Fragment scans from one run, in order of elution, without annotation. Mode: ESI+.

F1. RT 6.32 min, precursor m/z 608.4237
167.1068:8
293.1380:10
357.2797:100
358.2835:31
402.2588:8
403.2592:14
411.2640:15
411.7722:14
412.2754:16
448.2485:8

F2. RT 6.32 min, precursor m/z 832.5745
299.2589:48
357.2778:11
379.2256:7
383.3278:9
422.2653:28
437.1949:11
437.2659:32
438.2683:7
440.2763:100
441.2796:16

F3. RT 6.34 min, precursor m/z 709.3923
261.0342:33
262.0374:5
317.0967:100
318.0981:21
319.0934:7

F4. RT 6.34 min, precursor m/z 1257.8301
471.2251:6
473.2407:100
474.2479:17
475.2451:25
476.2322:5
829.5460:9
865.5297:23
866.5328:23
867.5247:20
868.5533:6

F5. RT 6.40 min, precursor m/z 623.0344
393.9716:15
413.9751:8
415.9719:11
455.9901:13
475.9919:13
477.9895:38
540.0063:80
541.0067:9
558.0174:25
623.0299:100

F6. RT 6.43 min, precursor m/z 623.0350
331.9566:10
393.9731:14
415.9764:10
455.9866:11
475.9967:13
477.9902:25
540.0074:75
541.0067:12
558.0162:28
623.0317:100

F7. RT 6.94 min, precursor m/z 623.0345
331.9597:7
393.9737:11
415.9727:7
455.9902:14
475.9933:14
477.9873:32
540.0058:72
541.0139:12
558.0176:24
623.0335:100

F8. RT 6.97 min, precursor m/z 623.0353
393.9725:12
413.9767:9
415.9646:9
455.9872:17
475.9922:14
477.9903:29
540.0071:90
541.0121:11
558.0154:26
623.0319:100

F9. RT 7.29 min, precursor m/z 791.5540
359.2928:13
415.2520:65
416.2560:25
433.2628:83
434.2643:22
451.2717:96
452.2787:37
755.5302:9
756.5240:8
791.5491:100

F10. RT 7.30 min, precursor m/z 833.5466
80.9473:25
82.9448:8
457.2459:100
458.2491:25
459.2456:23
460.2461:6

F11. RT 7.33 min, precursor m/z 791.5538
123.0411:14
397.2418:13
415.2545:76
416.2571:23
421.2712:12
433.2636:100
434.2673:34
451.2758:100
452.2780:18
791.5574:93

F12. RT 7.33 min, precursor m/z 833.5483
80.9484:17
82.9453:6
123.0405:4
415.2534:4
457.2434:100
457.3260:4
458.2492:29
459.2487:27
460.2426:5

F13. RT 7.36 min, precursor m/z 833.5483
80.9491:26
82.9452:9
123.0400:5
137.0578:6
165.0538:5
393.1609:5
457.2481:100
458.2454:18
459.2414:31
460.2426:15

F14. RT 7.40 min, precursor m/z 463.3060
109.1013:8
147.1163:7
215.0889:8
223.0975:9
397.2443:19
415.2464:7
421.2654:22
433.2579:13
451.2650:14
463.3033:100

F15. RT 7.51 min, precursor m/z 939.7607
345.2387:49
357.2328:6
639.4871:100
640.4904:41
641.4933:9

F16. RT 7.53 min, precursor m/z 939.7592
339.2233:5
345.2391:37
357.2306:7
639.4895:100
640.4916:36
641.4918:10

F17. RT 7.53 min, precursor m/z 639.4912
209.0786:6
321.2130:18
339.2208:99
340.2229:22
341.2117:6
345.2365:18
357.2323:100
358.2349:25
375.2402:29
639.4908:27

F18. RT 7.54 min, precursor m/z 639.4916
179.0695:5
321.2104:25
339.2216:77
340.2259:14
345.2387:17
357.2316:100
358.2365:17
375.2455:19
376.2444:6
639.4914:14

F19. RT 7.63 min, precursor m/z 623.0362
393.9720:12
413.9828:8
415.9723:12
455.9862:12
475.9914:17
477.9876:32
540.0052:99
541.0098:8
558.0168:27
623.0318:100

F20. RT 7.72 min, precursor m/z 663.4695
193.0828:6
195.0645:6
249.1064:6
321.2430:6
343.2204:82
344.2279:37
363.1361:6
363.1855:8
495.2617:6
663.4674:100

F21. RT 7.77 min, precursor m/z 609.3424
95.0825:3
121.0657:3
191.0786:5
218.1270:2
237.1044:3
265.1068:2
321.1765:3
321.2591:3
607.3094:4
609.3387:100

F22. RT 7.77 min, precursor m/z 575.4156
80.9476:4
123.0797:11
253.1093:4
263.1779:5
293.1330:4
343.2251:24
344.2244:4
371.1663:5
575.4141:100

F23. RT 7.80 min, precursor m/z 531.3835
179.0676:7
234.1309:5
295.1288:5
295.1618:5
339.1452:6
419.2570:20
531.3843:100

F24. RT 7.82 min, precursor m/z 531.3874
69.0686:5
123.0414:8
197.0771:8
203.1490:5
235.1407:5
343.2222:7
397.2809:5
419.2534:15
531.3904:100

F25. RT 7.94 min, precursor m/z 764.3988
216.9240:5
261.0341:15
315.0800:7
333.0908:100
334.0958:21
335.0927:6
414.3004:27
746.3788:4
748.3813:5
764.3905:7

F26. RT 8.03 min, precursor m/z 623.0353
393.9716:16
413.9778:9
455.9867:10
457.9810:9
475.9964:11
477.9905:22
540.0079:83
541.0131:9
558.0167:24
623.0322:100

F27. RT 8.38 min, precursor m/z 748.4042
261.0339:10
267.1253:5
317.0970:100
318.0969:13
319.0924:9
321.2579:6
339.2653:13
414.3013:18
415.3092:5
748.4050:10

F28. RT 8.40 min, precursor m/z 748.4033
177.1269:4
261.0353:12
317.0977:100
318.0995:15
321.2544:4
339.2672:9
414.3007:15
748.4023:10

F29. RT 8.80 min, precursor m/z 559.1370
90.9802:8
123.0446:12
193.0807:5
195.0973:6
237.1167:5
251.1285:7
416.3615:5
559.1320:100

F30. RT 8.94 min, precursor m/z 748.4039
201.1656:5
261.0340:13
317.0966:100
318.0973:16
321.2580:6
339.2739:5
414.2961:14
415.3019:5

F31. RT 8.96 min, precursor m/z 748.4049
261.0331:17
317.0964:100
318.0999:21
319.0985:5
339.2704:7
414.3003:17
415.3040:7
730.3860:8

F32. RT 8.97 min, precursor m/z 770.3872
123.0426:10
181.0844:10
237.1075:10
295.1472:12
327.2216:8
369.1841:10
454.2956:100
455.3037:18
767.3406:10
770.3831:98

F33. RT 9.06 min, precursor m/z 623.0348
393.9704:13
413.9789:10
415.9743:16
455.9879:14
457.9808:7
475.9961:15
477.9915:31
540.0070:69
558.0152:32
623.0310:100

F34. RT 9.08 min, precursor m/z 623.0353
393.9678:16
413.9772:10
415.9763:11
455.9923:10
475.9931:17
477.9875:37
540.0052:92
541.0096:9
558.0181:24
623.0326:100

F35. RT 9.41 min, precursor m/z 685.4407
137.0549:14
164.0801:6
197.0753:6
209.0770:7
216.9239:6
226.9555:6
237.1068:6
293.1400:6
381.1929:6
685.4374:100

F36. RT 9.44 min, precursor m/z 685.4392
123.0422:12
179.1035:6
184.8754:6
216.9224:8
253.1036:9
267.1297:6
311.1508:6
337.1602:6
365.1918:6
685.4380:100

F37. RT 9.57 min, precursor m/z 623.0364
393.9716:22
413.9768:15
415.9727:15
455.9886:14
475.9972:16
477.9902:30
540.0077:90
541.0107:11
558.0161:33
623.0323:100

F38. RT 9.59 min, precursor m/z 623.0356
393.9728:13
413.9782:9
415.9728:8
455.9877:10
475.9909:10
477.9910:27
540.0066:100
541.0092:12
558.0165:23
623.0325:98

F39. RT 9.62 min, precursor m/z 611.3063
123.0430:23
123.0799:7
179.0656:7
193.0873:13
195.0984:13
197.0786:13
242.8476:8
295.1535:8
357.0732:7
609.3367:100

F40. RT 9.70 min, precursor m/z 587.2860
80.9487:14
123.0419:22
197.0827:10
200.9544:12
209.0778:9
211.0906:12
237.1136:12
299.1406:20
301.1555:100
302.1560:10

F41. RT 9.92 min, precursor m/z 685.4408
123.0430:11
137.0610:8
195.0991:7
197.0760:10
216.9220:14
226.9534:7
311.1438:8
367.1768:7
683.3277:9
685.4369:100

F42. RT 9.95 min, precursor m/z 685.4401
158.9610:6
184.8893:7
195.0982:5
216.9204:17
218.9205:5
226.9499:7
267.1231:6
295.1181:8
683.3372:6
685.4377:100

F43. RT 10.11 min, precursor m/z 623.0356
123.0422:18
226.9526:11
393.9685:19
455.9879:20
475.9943:18
477.9871:39
540.0060:82
541.0114:11
558.0144:27
623.0312:100

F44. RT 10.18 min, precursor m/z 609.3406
123.0399:15
137.0566:11
179.0658:11
193.0830:10
195.0638:9
200.9538:11
237.1138:10
279.1256:13
311.1472:15
609.3395:100

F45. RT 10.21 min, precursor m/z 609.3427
123.0427:19
181.0854:21
193.0819:16
196.8631:9
200.9531:17
216.9241:12
217.0773:8
226.9529:10
267.1252:8
609.3397:100

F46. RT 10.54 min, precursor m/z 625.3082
226.9527:5
393.9706:4
477.9911:8
540.0053:18
622.0291:100
623.0331:26

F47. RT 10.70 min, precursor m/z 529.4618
90.9781:12
123.0426:14
137.0577:9
158.9636:18
223.0972:9
225.0720:8
237.1099:8
251.1278:9
527.4431:12
529.4590:100

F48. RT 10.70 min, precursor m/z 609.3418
80.9491:9
121.0620:8
124.0464:12
181.0855:13
193.0849:15
200.9541:11
226.9478:13
349.1675:10
607.3233:9
609.3403:100

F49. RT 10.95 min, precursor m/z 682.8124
181.0872:33
216.9227:83
218.9206:34
226.9541:100
342.8691:33
352.8954:41
367.1765:46
410.8540:42
420.8863:93
679.4471:35

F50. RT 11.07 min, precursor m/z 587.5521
90.9753:16
137.0571:16
158.9631:14
181.0834:10
200.9539:13
216.9238:15
219.1383:12
226.9508:13
311.1489:9
587.5476:100

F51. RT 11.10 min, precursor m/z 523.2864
90.9784:50
123.0418:73
209.0791:96
237.0719:46
237.1089:100
251.1260:44
279.1189:48
291.1586:47
521.2663:55
523.2885:99

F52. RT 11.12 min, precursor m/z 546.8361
80.9498:15
123.0426:8
159.0372:8
193.0803:10
216.9225:100
218.9233:9
226.9542:40
267.1201:9
342.8675:10
545.2548:9

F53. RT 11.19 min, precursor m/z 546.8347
123.0434:15
158.9642:15
208.9022:8
216.9230:100
218.9175:12
223.0950:12
226.9518:62
342.8630:8
487.4096:9
545.2505:12

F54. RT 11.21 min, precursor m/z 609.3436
123.0435:13
167.0653:7
179.0694:9
181.0861:6
200.9538:30
216.9216:7
218.9232:12
235.1308:6
276.1611:6
609.3424:100

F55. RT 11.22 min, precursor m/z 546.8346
158.9657:16
208.8924:11
216.9240:100
218.9196:21
221.1148:9
226.9528:56
237.1103:11
342.8784:11
344.8660:10
487.4176:10

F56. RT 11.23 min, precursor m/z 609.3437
83.0594:7
123.0425:16
181.0825:10
200.9529:36
209.0808:15
216.9225:12
218.9176:7
226.9537:14
277.1423:7
609.3390:100

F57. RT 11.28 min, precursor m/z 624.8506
158.9649:4
216.9226:11
226.9499:10
540.0043:13
622.0294:100
623.0320:16

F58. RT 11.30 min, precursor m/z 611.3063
123.0423:10
137.0590:13
158.9649:8
181.0848:10
200.9530:28
216.9243:16
226.9533:11
237.1092:10
251.1278:7
609.3362:100

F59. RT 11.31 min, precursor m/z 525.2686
80.9474:10
90.9767:11
181.0825:9
191.0310:9
193.0817:9
223.0928:10
237.1099:21
522.5959:100
523.2878:11
523.6017:54

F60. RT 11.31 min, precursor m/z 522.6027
80.9486:11
123.0422:14
200.9541:10
209.0748:8
225.0760:8
237.1095:17
239.0934:8
279.1597:11
293.1313:12
522.5981:100

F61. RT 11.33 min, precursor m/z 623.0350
123.0418:31
137.0596:17
158.9623:25
216.9268:40
226.9512:47
475.9998:29
477.9959:39
540.0051:65
558.0153:28
623.0338:100

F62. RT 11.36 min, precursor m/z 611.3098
193.0809:10
200.9510:30
216.9228:12
218.9179:10
221.1165:8
226.9518:15
253.1059:8
311.1442:8
339.1454:8
609.3411:100

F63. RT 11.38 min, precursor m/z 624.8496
216.9230:5
226.9520:11
352.8993:5
622.0277:100
623.0314:16

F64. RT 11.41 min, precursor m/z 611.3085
123.0417:21
137.0567:10
158.9657:12
181.0874:12
193.0834:10
200.9514:53
216.9234:19
226.9488:27
251.1250:11
609.3403:100

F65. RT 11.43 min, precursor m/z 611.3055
123.0438:16
195.0995:10
200.9525:34
216.9250:21
223.0947:12
226.9518:21
237.1087:13
251.1253:10
323.1484:10
609.3380:100

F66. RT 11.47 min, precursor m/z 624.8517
226.9524:11
622.0283:100
623.0333:15

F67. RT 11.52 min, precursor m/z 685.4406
123.0421:27
137.0578:13
216.9250:69
218.9216:30
226.9526:61
267.1243:16
309.1324:13
339.1457:11
352.8967:12
685.4359:100

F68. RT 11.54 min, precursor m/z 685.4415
197.0807:15
216.9235:50
218.9220:13
226.9504:63
237.1089:10
251.1245:12
342.8670:11
352.8962:10
683.6334:21
685.4385:100

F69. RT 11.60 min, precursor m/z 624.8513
158.9650:5
216.9229:7
226.9523:12
393.9786:4
540.0061:15
622.0284:100
623.0359:12

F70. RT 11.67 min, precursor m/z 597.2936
90.9766:35
123.0427:42
158.9642:30
195.0997:21
200.9536:100
216.9240:29
226.9537:53
237.1100:21
326.8997:19
595.3027:28

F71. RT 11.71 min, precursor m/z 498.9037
90.9779:18
123.0412:22
158.9645:48
209.0802:11
216.9264:13
226.9527:100
237.1115:10
251.1269:12
367.1698:11
497.2363:18

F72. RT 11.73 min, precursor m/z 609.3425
123.0414:9
164.0838:6
197.0816:10
200.9530:25
216.9223:7
218.9193:9
237.1101:10
307.1591:6
607.3203:7
609.3421:100

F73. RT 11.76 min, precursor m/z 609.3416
90.9775:11
158.9657:9
200.9548:51
216.9241:18
226.9537:10
237.1080:10
253.1065:6
309.1321:9
607.3008:7
609.3394:100

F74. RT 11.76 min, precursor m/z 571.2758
83.0610:48
137.0580:57
181.0835:63
209.0815:54
226.9519:68
311.1504:49
569.2574:53
569.3133:52
569.4933:64
571.2711:100

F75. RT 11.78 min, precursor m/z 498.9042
90.9773:15
137.0584:24
158.9644:49
179.0700:14
181.0847:14
195.0995:19
226.9528:100
237.1101:17
311.1429:15
497.2351:23

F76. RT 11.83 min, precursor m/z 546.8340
90.9771:8
123.0431:13
158.9652:29
206.8957:9
216.9240:100
218.9221:19
226.9527:34
352.8993:8
544.2785:8
545.2664:12

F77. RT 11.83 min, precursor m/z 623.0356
158.9656:23
181.0854:20
216.9230:63
218.9225:23
226.9544:55
393.9738:30
477.9915:20
540.0070:89
558.0212:23
623.0326:100

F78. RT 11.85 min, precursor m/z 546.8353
155.0691:9
158.9638:8
206.8992:10
216.9233:100
218.9213:23
226.9516:64
255.1294:8
342.8691:9
481.2209:9
545.2532:10

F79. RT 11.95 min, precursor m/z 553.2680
90.9770:13
123.0407:12
158.9666:21
197.0755:10
211.0999:11
216.9252:17
226.9532:23
237.1111:10
550.6291:100
551.6334:47

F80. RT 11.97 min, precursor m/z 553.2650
90.9755:15
123.0427:30
158.9632:24
181.0844:16
209.0786:11
216.9214:13
226.9532:26
237.1083:14
550.6332:100
551.6329:42

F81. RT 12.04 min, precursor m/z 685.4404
90.9785:14
123.0403:12
158.9655:20
216.9236:60
218.9226:20
221.1195:13
226.9524:68
352.8970:13
683.6276:12
685.4385:100

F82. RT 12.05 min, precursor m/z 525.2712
90.9762:9
123.0404:10
158.9641:11
181.0851:11
193.0813:16
209.0801:9
323.1462:9
522.5984:100
523.2697:13
523.5996:36

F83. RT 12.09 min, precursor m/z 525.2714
123.0422:10
163.0711:9
177.0911:8
195.0985:8
197.0781:15
209.0823:9
237.1120:25
323.1448:8
522.5974:100
523.6002:49

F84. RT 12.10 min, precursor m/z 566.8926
90.9775:11
123.0439:8
137.0569:7
158.9650:21
195.0994:10
209.0842:7
226.9529:100
362.9245:14
564.6039:7
565.2667:8

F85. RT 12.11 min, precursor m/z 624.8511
123.0419:5
158.9635:5
216.9225:13
218.9205:4
226.9514:17
540.0085:10
622.0302:100
623.0338:19

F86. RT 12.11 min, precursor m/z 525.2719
123.0418:11
181.0854:11
237.1115:19
251.1249:13
335.1833:11
351.1781:10
522.5981:100
523.2510:9
523.3211:11
523.6025:37

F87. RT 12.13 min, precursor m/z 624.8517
123.0434:7
158.9646:7
216.9216:11
226.9533:16
237.1120:5
540.0096:13
558.0135:4
622.0297:100
623.0328:21

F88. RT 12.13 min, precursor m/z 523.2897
123.0402:80
137.0553:71
158.9616:91
179.0695:60
181.0844:100
197.0833:95
209.0828:62
235.0956:95
249.1092:66
277.1416:62

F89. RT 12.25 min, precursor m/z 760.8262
90.9741:9
158.9662:13
216.9241:41
218.9192:12
226.9527:100
284.9071:9
352.9007:13
354.8985:9
362.9248:18
420.8890:16

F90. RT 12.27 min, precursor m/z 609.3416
137.0595:9
158.9625:7
200.9534:40
209.0791:8
216.9216:5
218.9210:8
226.9507:11
237.1135:12
323.1487:7
609.3410:100

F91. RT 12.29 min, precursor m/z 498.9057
90.9774:15
123.0414:13
137.0569:15
158.9635:27
197.0789:9
216.9217:10
226.9523:100
251.1307:12
253.1070:12
497.2421:18

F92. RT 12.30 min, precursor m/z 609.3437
123.0409:9
200.9536:47
208.8923:9
209.0794:13
216.9255:15
226.9494:12
237.1113:9
251.1248:9
323.1458:8
609.3381:100

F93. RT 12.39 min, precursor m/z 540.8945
123.0423:23
193.0827:12
200.9529:100
209.0790:12
216.9262:17
226.9531:19
237.1122:18
251.1255:12
336.9266:25
539.2776:33

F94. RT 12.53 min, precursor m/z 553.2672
90.9764:19
123.0424:20
158.9654:24
193.0834:17
197.0780:12
216.9250:28
226.9503:29
237.1083:17
550.6295:100
551.6304:46

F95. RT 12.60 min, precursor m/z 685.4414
123.0420:12
137.0574:12
158.9653:18
216.9249:37
218.9209:24
226.9519:55
237.1128:11
342.8678:19
683.6295:24
685.4337:100

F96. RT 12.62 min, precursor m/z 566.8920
123.0416:8
158.9661:23
195.1007:7
226.9523:100
294.9420:15
362.9302:19
430.9149:7
564.6074:9
565.2993:9
565.3275:11

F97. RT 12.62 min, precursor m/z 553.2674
90.9766:20
123.0419:23
137.0578:11
158.9643:29
195.1036:16
216.9249:24
226.9521:29
237.1121:11
550.6292:100
551.6346:44

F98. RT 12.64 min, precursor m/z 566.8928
90.9764:29
123.0430:20
158.9645:86
179.1123:12
195.0970:9
221.0769:10
226.9530:100
231.0607:10
237.1107:12
251.1238:13

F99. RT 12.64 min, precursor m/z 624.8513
123.0411:4
158.9653:5
216.9257:9
226.9520:19
477.9925:4
540.0034:12
622.0287:100
623.0330:21

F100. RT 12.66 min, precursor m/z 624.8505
123.0425:5
216.9235:12
218.9199:5
226.9532:17
477.9854:6
540.0043:8
622.0282:100
623.0299:15

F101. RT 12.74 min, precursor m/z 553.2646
80.9482:11
90.9767:19
158.9643:14
197.0817:11
216.9216:22
226.9510:18
295.1515:11
550.6274:100
551.2838:11
551.6321:49

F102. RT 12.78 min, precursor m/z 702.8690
123.0411:17
158.9654:11
200.9511:10
216.9260:14
223.0951:8
226.9526:100
294.9389:10
362.9320:12
430.9089:14
699.6378:10

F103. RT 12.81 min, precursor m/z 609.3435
90.9765:7
123.0411:9
158.9626:12
200.9526:53
216.9206:7
218.9190:7
226.9552:7
336.9276:6
607.3210:9
609.3399:100

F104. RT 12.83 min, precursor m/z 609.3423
90.9759:6
123.0410:6
158.9646:7
200.9525:41
218.9218:7
226.9503:11
253.1083:9
283.1120:5
336.9323:10
609.3388:100

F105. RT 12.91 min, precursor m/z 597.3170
64.9790:12
123.0435:17
164.0814:10
181.0813:11
193.0842:14
200.9534:100
216.9259:18
226.9503:25
237.1096:10
597.3113:24

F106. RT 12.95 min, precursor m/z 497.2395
90.9766:64
123.0430:24
158.9652:100
177.0925:10
181.0853:10
197.0784:9
209.0796:9
226.9518:35
237.1115:14
239.0920:7

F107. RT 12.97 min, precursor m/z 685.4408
90.9779:4
123.0425:5
181.0844:3
209.0772:3
216.9239:24
218.9200:5
226.9526:24
352.9035:4
683.6282:3
685.4379:100

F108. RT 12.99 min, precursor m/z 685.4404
90.9781:2
123.0415:5
137.0585:4
158.9636:7
195.0994:3
216.9236:15
218.9198:4
226.9518:18
683.6298:5
685.4352:100

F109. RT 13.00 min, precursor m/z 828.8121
158.9628:17
197.0768:10
200.9504:10
216.9236:25
226.9521:100
352.8944:35
362.9258:15
420.8828:43
422.8773:22
556.8634:15

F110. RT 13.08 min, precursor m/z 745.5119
83.0609:65
90.9755:8
158.9645:29
200.9528:100
216.9246:32
218.9256:10
226.9540:43
237.1116:13
336.9278:53
404.9139:15

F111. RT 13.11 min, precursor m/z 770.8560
90.9769:11
158.9631:16
200.9560:5
216.9242:5
226.9520:100
294.9384:7
362.9270:40
430.9149:35
498.8935:8
640.8303:5

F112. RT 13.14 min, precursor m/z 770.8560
90.9765:6
158.9624:13
226.9524:100
294.9316:5
362.9282:38
430.9165:22
498.8962:6

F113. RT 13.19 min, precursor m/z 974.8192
226.9525:52
294.9344:10
362.9277:50
430.9137:100
431.9149:9
498.9022:37
566.8854:45
634.8772:19
702.8645:12
838.8403:7

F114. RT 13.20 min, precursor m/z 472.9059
64.9777:22
90.9753:9
123.0436:8
158.9647:6
174.9541:11
179.0611:5
200.9531:100

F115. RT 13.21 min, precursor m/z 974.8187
226.9515:49
294.9421:8
362.9306:31
430.9138:100
431.9216:6
498.8980:25
566.8871:36
567.9012:5
634.8769:20
702.8608:16

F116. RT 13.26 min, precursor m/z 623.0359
158.9649:16
216.9230:12
226.9524:31
280.8943:36
282.8907:14
475.9922:20
477.9876:31
540.0054:86
558.0089:12
623.0317:100

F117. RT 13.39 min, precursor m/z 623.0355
393.9701:8
413.9779:6
415.9695:8
475.9901:9
477.9893:28
478.9848:6
540.0051:69
541.0071:6
558.0197:15
623.0325:100

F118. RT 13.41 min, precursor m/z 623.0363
331.9532:7
393.9710:12
415.9736:12
455.9923:12
475.9942:10
477.9922:22
540.0081:81
541.0074:10
558.0164:31
623.0325:100

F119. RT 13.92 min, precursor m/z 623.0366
393.9699:15
413.9780:8
415.9731:9
455.9914:12
475.9962:13
477.9893:29
540.0065:77
541.0123:10
558.0198:26
623.0318:100

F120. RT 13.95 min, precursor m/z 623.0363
393.9723:15
413.9762:11
415.9721:14
455.9844:17
475.9966:19
477.9897:33
540.0070:94
541.0089:10
558.0189:27
623.0327:100

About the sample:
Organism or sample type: Homo sapiens
Acquired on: maXis
Material: feces
Clinical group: Crohn's disease
Dataset: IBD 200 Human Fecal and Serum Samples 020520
